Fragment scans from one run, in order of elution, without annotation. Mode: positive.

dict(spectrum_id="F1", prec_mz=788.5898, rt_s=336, mz=np.array([184.072,730.535,788.586]), abundance=np.array([19,100,38]))

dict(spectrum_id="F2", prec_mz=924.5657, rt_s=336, mz=np.array([184.073,730.537,924.566]), abundance=np.array([12,100,24]))

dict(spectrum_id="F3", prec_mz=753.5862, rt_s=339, mz=np.array([146.982,184.074,185.076,548.470,554.485,569.461,570.457,678.486,693.453,694.445,694.489,751.164,751.237,753.585]), abundance=np.array([3,36,1,5,1,2,13,2,2,20,2,2,1,100]))

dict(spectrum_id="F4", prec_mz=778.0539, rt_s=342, mz=np.array([146.978,184.074,185.073,595.470,595.497,719.457,756.538,757.562]), abundance=np.array([7,100,16,14,7,86,24,24]))

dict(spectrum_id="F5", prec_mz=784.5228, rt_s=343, mz=np.array([184.074,185.078,186.082,219.175,782.075]), abundance=np.array([82,9,7,100,8]))

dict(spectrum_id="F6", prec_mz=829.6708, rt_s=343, mz=np.array([146.984,184.073,185.075,195.037,219.177,624.508,645.461,646.488,769.481,770.478,778.547,779.533,799.504,811.606,826.904,826.951,829.676]), abundance=np.array([2,44,3,2,2,5,3,16,4,18,2,3,2,5,4,4,100]))

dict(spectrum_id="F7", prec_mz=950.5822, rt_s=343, mz=np.array([184.074,756.552,950.580]), abundance=np.array([11,100,28]))

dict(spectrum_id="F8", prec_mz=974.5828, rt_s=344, mz=np.array([184.073,780.553,974.581]), abundance=np.array([10,100,24]))

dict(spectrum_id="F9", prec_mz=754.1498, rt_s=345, mz=np.array([184.072,185.082,525.313,543.491,704.570,704.594,726.550,726.563]), abundance=np.array([100,23,10,29,22,11,34,22]))

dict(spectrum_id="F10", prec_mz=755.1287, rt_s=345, mz=np.array([86.109,184.072]), abundance=np.array([5,100]))

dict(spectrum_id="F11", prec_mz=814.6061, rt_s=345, mz=np.array([184.073,631.468,755.459,756.552,814.597]), abundance=np.array([27,4,4,100,16]))

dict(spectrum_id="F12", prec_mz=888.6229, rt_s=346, mz=np.array([184.073,526.336,704.577,830.567]), abundance=np.array([25,4,4,100]))

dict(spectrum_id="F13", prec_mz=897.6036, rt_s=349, mz=np.array([184.074,703.573,897.602]), abundance=np.array([23,100,14]))

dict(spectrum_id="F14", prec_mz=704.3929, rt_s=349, mz=np.array([125.000,184.074,185.077,702.343]), abundance=np.array([7,100,14,4]))

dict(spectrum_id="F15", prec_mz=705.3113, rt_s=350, mz=np.array([125.001,184.074,185.076,186.079]), abundance=np.array([7,100,27,6]))

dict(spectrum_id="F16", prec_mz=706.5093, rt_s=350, mz=np.array([125.001,184.074,185.077,186.079,187.080]), abundance=np.array([4,100,38,32,5]))

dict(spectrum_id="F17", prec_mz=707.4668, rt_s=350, mz=np.array([124.998,184.074,185.077,186.078,187.082]), abundance=np.array([5,100,36,29,7]))

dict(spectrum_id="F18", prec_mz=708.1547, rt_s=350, mz=np.array([184.073,185.078,186.076,705.339]), abundance=np.array([100,31,31,10]))

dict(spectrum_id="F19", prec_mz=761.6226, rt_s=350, mz=np.array([184.073,703.575]), abundance=np.array([34,100]))

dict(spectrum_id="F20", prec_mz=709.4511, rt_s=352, mz=np.array([125.002,184.073,184.097,185.077,186.077,526.519,650.497,650.525]), abundance=np.array([3,100,3,43,25,16,5,16]))

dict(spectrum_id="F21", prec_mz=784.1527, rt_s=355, mz=np.array([125.002,184.073,185.076,782.555]), abundance=np.array([6,100,19,5]))

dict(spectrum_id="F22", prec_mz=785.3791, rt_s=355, mz=np.array([86.095,184.072,185.076,186.078,741.039,783.081]), abundance=np.array([5,100,33,14,5,4]))

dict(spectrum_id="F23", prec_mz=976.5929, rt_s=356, mz=np.array([184.073,782.570,976.599]), abundance=np.array([11,100,18]))

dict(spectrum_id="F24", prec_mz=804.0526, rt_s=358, mz=np.array([184.073,185.074,502.319,504.349,598.469,599.486,620.437,620.476,620.511,621.475,744.450,745.468,745.487,745.554,745.591,751.572,794.557,794.593]), abundance=np.array([100,7,11,8,12,9,9,28,9,14,27,3,7,95,12,5,10,3]))

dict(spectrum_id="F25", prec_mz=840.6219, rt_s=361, mz=np.array([184.073,645.488,782.571,828.550,840.615]), abundance=np.array([18,6,100,4,33]))

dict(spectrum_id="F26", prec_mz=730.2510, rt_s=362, mz=np.array([125.001,184.072,185.079,711.569,711.608,712.608]), abundance=np.array([4,100,5,4,6,8]))

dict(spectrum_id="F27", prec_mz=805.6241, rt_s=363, mz=np.array([184.073,185.074,622.478,746.468,805.622]), abundance=np.array([46,1,3,3,100]))

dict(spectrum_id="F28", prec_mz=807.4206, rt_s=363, mz=np.array([125.000,184.074,185.076,805.013]), abundance=np.array([5,100,17,8]))

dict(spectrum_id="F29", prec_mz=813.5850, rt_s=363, mz=np.array([125.000,184.073,185.077,185.098,627.529,628.531,630.515,754.504,807.570,813.578]), abundance=np.array([7,82,19,3,11,3,21,5,50,100]))

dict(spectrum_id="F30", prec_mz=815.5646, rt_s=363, mz=np.array([184.073,185.075,674.523,806.566,807.567]), abundance=np.array([38,3,5,100,89]))

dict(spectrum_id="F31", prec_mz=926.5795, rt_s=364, mz=np.array([184.072,732.553,926.579]), abundance=np.array([14,100,22]))

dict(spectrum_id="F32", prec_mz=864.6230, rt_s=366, mz=np.array([184.073,522.523,540.535,806.568,864.625]), abundance=np.array([19,3,5,100,14]))

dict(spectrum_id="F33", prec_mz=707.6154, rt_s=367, mz=np.array([184.073,185.077,186.077]), abundance=np.array([100,26,9]))

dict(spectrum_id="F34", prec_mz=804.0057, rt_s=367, mz=np.array([86.098,125.002,184.074,185.074,782.555,783.567,783.592,784.568,784.601]), abundance=np.array([4,6,100,19,14,13,3,6,6]))

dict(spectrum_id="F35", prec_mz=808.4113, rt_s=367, mz=np.array([125.000,184.074,185.077,186.078,806.009]), abundance=np.array([3,100,25,9,6]))

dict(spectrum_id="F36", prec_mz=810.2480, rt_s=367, mz=np.array([125.001,184.073,185.077,186.079,187.080,616.186,804.553,806.561,807.021,807.567,808.581]), abundance=np.array([7,100,29,19,3,12,5,4,4,7,4]))

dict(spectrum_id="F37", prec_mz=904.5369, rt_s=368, mz=np.array([184.074,185.075,282.049,457.173,478.329,550.337,623.498,627.537,648.283,648.320,833.570,844.517,904.536]), abundance=np.array([21,5,2,1,1,4,3,6,2,4,22,5,100]))

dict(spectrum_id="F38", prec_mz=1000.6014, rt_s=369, mz=np.array([184.075,806.569,1000.593]), abundance=np.array([14,100,19]))

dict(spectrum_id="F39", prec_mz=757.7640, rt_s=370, mz=np.array([125.001,184.074,185.076,186.081,755.156,756.148]), abundance=np.array([4,100,11,6,4,4]))

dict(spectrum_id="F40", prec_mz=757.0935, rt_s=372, mz=np.array([184.075,575.509]), abundance=np.array([100,9]))

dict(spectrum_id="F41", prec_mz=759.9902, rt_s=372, mz=np.array([86.099,125.000,184.074,185.076,757.162]), abundance=np.array([3,8,100,26,5]))

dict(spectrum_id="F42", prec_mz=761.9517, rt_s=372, mz=np.array([124.999,184.073,185.077,186.078,187.080,759.169]), abundance=np.array([5,100,41,30,3,5]))

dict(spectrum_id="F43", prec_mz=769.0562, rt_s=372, mz=np.array([184.072,759.549,759.580,760.577]), abundance=np.array([100,7,30,67]))

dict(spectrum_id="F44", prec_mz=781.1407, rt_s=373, mz=np.array([146.981,184.072,597.475,597.494,721.464,721.486]), abundance=np.array([13,100,22,22,55,12]))

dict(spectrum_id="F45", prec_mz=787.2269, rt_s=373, mz=np.array([86.103,125.001,184.074,185.078,186.077,503.326]), abundance=np.array([7,6,100,57,35,12]))

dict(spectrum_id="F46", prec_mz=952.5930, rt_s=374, mz=np.array([184.073,758.569,952.598]), abundance=np.array([13,100,17]))

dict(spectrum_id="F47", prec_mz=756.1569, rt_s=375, mz=np.array([184.073,185.077]), abundance=np.array([100,11]))

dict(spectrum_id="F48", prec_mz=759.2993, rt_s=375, mz=np.array([125.000,184.074]), abundance=np.array([5,100]))

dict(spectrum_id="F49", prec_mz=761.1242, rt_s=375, mz=np.array([125.000,184.074,185.076,186.078,758.161]), abundance=np.array([5,100,28,12,3]))

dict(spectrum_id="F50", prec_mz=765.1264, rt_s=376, mz=np.array([623.502,624.509]), abundance=np.array([100,16]))

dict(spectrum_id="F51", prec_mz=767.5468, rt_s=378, mz=np.array([125.002,184.073,185.077,623.504,624.498,624.524,625.490,625.511,626.513,626.556,758.566,759.578]), abundance=np.array([8,99,11,28,10,5,11,18,100,5,40,22]))

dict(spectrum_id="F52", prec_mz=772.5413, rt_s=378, mz=np.array([184.074,185.077,198.089,383.263,385.274,388.262,390.291,412.255,631.502,631.527,770.095]), abundance=np.array([100,13,9,22,69,28,7,4,25,5,5]))

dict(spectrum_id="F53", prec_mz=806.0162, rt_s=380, mz=np.array([124.999,125.012,184.073,503.341,505.341,601.521,622.496,623.512,746.478,747.482,747.580,784.568,784.598,785.553,785.580,785.616,786.568,786.609]), abundance=np.array([6,3,100,13,4,6,12,6,8,5,15,18,10,5,14,11,5,5]))

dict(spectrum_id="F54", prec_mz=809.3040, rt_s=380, mz=np.array([125.000,184.073,185.077,807.025]), abundance=np.array([4,100,8,3]))

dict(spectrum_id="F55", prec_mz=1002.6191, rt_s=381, mz=np.array([184.073,808.584,1002.609]), abundance=np.array([13,100,14]))

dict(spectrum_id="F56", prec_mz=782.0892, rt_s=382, mz=np.array([124.999,184.073,185.076,598.511,780.583]), abundance=np.array([4,100,3,4,7]))

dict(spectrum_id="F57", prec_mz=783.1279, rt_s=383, mz=np.array([125.000,184.074,759.582]), abundance=np.array([7,100,5]))

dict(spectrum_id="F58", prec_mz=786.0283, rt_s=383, mz=np.array([125.001,184.074,185.076,783.097]), abundance=np.array([5,100,19,5]))

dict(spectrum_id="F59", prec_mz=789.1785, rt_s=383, mz=np.array([124.999,127.002,184.073,185.078,186.076,187.080,787.596]), abundance=np.array([9,8,100,48,33,12,46]))

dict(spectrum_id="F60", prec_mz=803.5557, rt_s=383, mz=np.array([86.095,125.000,184.074,185.075,443.256,478.337,502.323,504.348,528.354,550.333,601.506,601.524,649.497,649.525,662.437,675.435,790.570,803.562]), abundance=np.array([3,3,40,2,6,5,8,11,5,4,2,9,4,6,4,4,3,100]))

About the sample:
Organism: Homo sapiens
Material: plasma
Method: QTOF positive mode
Data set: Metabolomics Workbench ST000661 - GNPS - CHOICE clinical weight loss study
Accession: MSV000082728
